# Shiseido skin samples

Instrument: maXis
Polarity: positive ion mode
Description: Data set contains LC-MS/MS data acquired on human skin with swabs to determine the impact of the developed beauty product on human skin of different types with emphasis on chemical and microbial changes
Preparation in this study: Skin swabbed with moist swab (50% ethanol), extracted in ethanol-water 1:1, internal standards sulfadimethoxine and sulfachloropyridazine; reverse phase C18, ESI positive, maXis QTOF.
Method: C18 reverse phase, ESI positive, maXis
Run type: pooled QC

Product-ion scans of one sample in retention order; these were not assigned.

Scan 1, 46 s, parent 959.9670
Product m/z|rel. int.
391.895|1.1
457.478|0.6
572.341|3.2
726.002|0.6
795.867|2.3
813.116|3.1
826.861|1.2
826.972|1.5
840.709|3.5
861.602|2.9
889.551|2.1
909.579|1.5
922.022|2.2
935.288|3.1
959.966|100.0

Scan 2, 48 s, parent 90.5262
Product m/z|rel. int.
88.702|100.0

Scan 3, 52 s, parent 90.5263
Product m/z|rel. int.
88.022|100.0

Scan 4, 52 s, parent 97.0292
Product m/z|rel. int.
76.964|12.4
78.997|100.0

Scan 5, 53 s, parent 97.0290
Product m/z|rel. int.
76.999|26.1
78.997|100.0
79.999|60.1

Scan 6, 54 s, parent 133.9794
Product m/z|rel. int.
124.973|100.0
133.977|32.5

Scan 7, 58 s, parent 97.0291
Product m/z|rel. int.
78.999|100.0

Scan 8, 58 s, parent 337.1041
Product m/z|rel. int.
225.918|17.7
236.873|20.6
252.868|14.6
257.862|18.0
267.837|15.6
279.837|20.6
281.890|17.7
288.894|17.7
289.885|15.3
290.897|14.6
291.902|26.1
297.975|13.7
298.919|15.8
302.886|16.0
306.891|16.0
308.913|17.7
318.891|16.8
320.877|16.3
329.887|12.3
330.946|15.6
335.241|13.9
337.104|100.0

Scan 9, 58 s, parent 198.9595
Product m/z|rel. int.
134.934|27.6
138.968|38.2
152.954|22.4
156.976|34.2
157.158|34.2
159.956|33.8
174.970|100.0
175.979|64.0
180.944|35.1
192.984|25.0
194.988|44.3

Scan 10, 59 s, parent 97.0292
Product m/z|rel. int.
78.998|100.0
88.023|95.7

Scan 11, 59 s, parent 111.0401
Product m/z|rel. int.
79.019|49.2
88.023|67.4
97.029|53.9
99.012|31.8
100.035|100.0

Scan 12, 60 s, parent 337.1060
Product m/z|rel. int.
169.045|10.3
236.850|10.5
237.874|15.3
238.870|10.0
251.905|12.8
262.888|11.4
264.969|10.3
269.929|10.8
275.198|11.2
276.909|11.6
278.251|6.6
284.870|15.8
288.912|12.3
290.899|13.1
292.935|8.6
308.910|25.1
316.925|14.5
318.883|24.1
329.880|12.3
335.227|15.9
335.356|17.0
337.105|100.0

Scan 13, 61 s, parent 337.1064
Product m/z|rel. int.
95.009|11.7
143.037|2.2
245.069|7.4
254.871|9.5
256.318|2.9
272.900|6.0
276.876|7.9
291.904|8.2
294.917|12.8
301.902|11.3
308.913|8.4
310.913|18.6
311.905|6.3
319.915|11.7
325.894|2.7
334.361|2.1
335.182|7.0
335.213|6.5
337.108|100.0

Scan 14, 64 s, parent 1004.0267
Product m/z|rel. int.
84.906|7.3
86.906|9.7
285.875|7.3
413.895|6.5
445.804|7.9
497.828|9.3
706.621|16.6
783.491|6.9
879.729|10.0
889.683|6.6
922.026|6.2
927.618|4.3
940.603|4.1
943.988|100.0
944.113|15.2
944.983|20.9
948.727|4.0
954.401|4.1
1001.925|7.3

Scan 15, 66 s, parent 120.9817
Product m/z|rel. int.
84.960|100.0
102.971|28.1
120.982|27.1

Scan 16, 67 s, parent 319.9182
Product m/z|rel. int.
129.088|29.9
196.916|33.4
218.195|25.3
224.933|42.4
230.936|33.1
232.930|29.9
241.943|39.5
243.862|39.5
256.885|48.8
261.881|28.5
263.884|39.5
266.944|32.4
267.917|34.2
272.885|24.2
277.033|27.8
282.921|24.2
290.139|28.8
299.907|26.7
300.909|36.6
306.903|35.6
308.914|100.0
311.945|29.9

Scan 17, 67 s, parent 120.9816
Product m/z|rel. int.
84.960|100.0
88.023|7.5
102.970|42.0
120.979|29.7

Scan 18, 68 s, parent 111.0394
Product m/z|rel. int.
79.017|100.0
88.023|32.5
88.089|33.0
91.029|47.5
93.007|10.7
93.127|11.6
97.028|38.3

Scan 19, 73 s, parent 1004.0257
Product m/z|rel. int.
84.916|9.3
86.911|6.4
254.947|5.1
294.918|10.5
413.942|6.2
525.927|4.6
722.043|7.4
797.257|17.1
855.092|7.6
856.292|12.5
873.082|5.2
883.945|5.8
922.972|6.4
943.991|100.0
944.493|4.8
944.988|21.2
945.040|7.7
946.032|4.5

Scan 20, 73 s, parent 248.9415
Product m/z|rel. int.
157.012|54.0
172.914|47.3
178.930|73.3
181.912|54.7
185.903|34.7
191.941|80.7
193.934|64.0
194.905|78.0
194.973|92.7
207.062|33.3
211.952|56.0
212.915|16.0
214.909|61.3
230.934|100.0
231.924|64.7
232.922|67.4
234.956|43.4
239.935|78.0
239.986|15.3

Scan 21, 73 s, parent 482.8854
Product m/z|rel. int.
292.904|30.7
293.896|20.9
310.914|17.1
324.847|18.8
334.883|19.9
350.871|28.1
356.805|32.8
368.889|22.9
374.311|16.8
392.839|22.5
410.843|40.2
412.840|19.4
436.163|21.4
437.818|18.6
441.176|17.7
446.860|58.1
460.126|28.5
462.839|26.8
463.836|16.0
464.872|100.0
465.882|24.0
467.179|15.3

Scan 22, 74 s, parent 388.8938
Product m/z|rel. int.
183.893|29.5
204.877|47.9
272.918|36.1
291.861|30.7
314.862|34.0
315.871|36.1
316.857|31.9
330.923|33.7
332.870|39.8
334.856|35.2
336.879|40.1
343.102|30.1
352.865|54.8
353.876|38.3
366.898|29.5
369.890|54.2
370.883|100.0
372.893|53.6
373.908|32.8
386.896|40.7
387.236|32.8
388.889|63.6

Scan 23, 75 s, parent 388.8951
Product m/z|rel. int.
233.076|16.0
240.879|16.3
243.866|19.0
251.916|14.6
256.883|13.9
296.848|19.9
303.840|17.5
303.878|14.6
314.861|29.4
330.901|16.6
334.847|14.4
336.355|14.1
336.867|14.9
336.897|26.1
351.860|15.3
352.866|19.4
354.885|23.3
368.884|33.6
370.883|36.2
371.886|25.6
376.899|25.0
388.895|100.0

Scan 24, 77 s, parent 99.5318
Product m/z|rel. int.
88.023|100.0
88.041|32.2
91.025|22.8
97.027|49.0

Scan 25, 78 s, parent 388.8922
Product m/z|rel. int.
167.062|25.7
251.909|25.1
261.866|25.9
274.887|24.8
283.890|28.8
284.871|30.5
292.911|53.9
293.897|30.0
312.829|22.8
316.846|37.5
332.865|39.8
340.823|25.4
345.894|23.3
352.867|32.0
364.924|43.2
368.867|37.2
368.902|38.6
370.878|100.0
372.906|36.9
384.370|23.3
387.235|37.5
388.891|97.4

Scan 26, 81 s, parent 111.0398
Product m/z|rel. int.
74.976|33.4
81.521|43.5
88.024|42.8
90.527|100.0
98.513|57.6
99.533|82.5
100.047|5.9

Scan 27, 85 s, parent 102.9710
Product m/z|rel. int.
79.017|21.4
84.960|100.0
86.954|12.5
102.969|48.1

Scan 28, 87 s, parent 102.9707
Product m/z|rel. int.
79.018|15.3
83.068|5.5
84.961|100.0
85.965|13.6
88.023|54.0
90.018|17.3
102.970|31.2

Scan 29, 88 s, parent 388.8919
Product m/z|rel. int.
238.877|12.2
256.885|19.1
275.861|9.6
292.896|11.7
294.856|10.3
296.831|11.6
301.907|15.2
306.895|9.1
314.853|19.3
332.857|10.7
336.855|13.2
336.884|13.3
341.836|13.0
352.873|16.3
354.880|12.5
368.897|12.0
370.886|51.9
372.906|13.2
374.875|13.7
377.362|13.2
386.892|10.4
388.897|100.0

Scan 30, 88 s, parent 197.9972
Product m/z|rel. int.
120.984|68.5
138.971|100.0
157.937|82.2
174.989|36.3
178.976|52.4
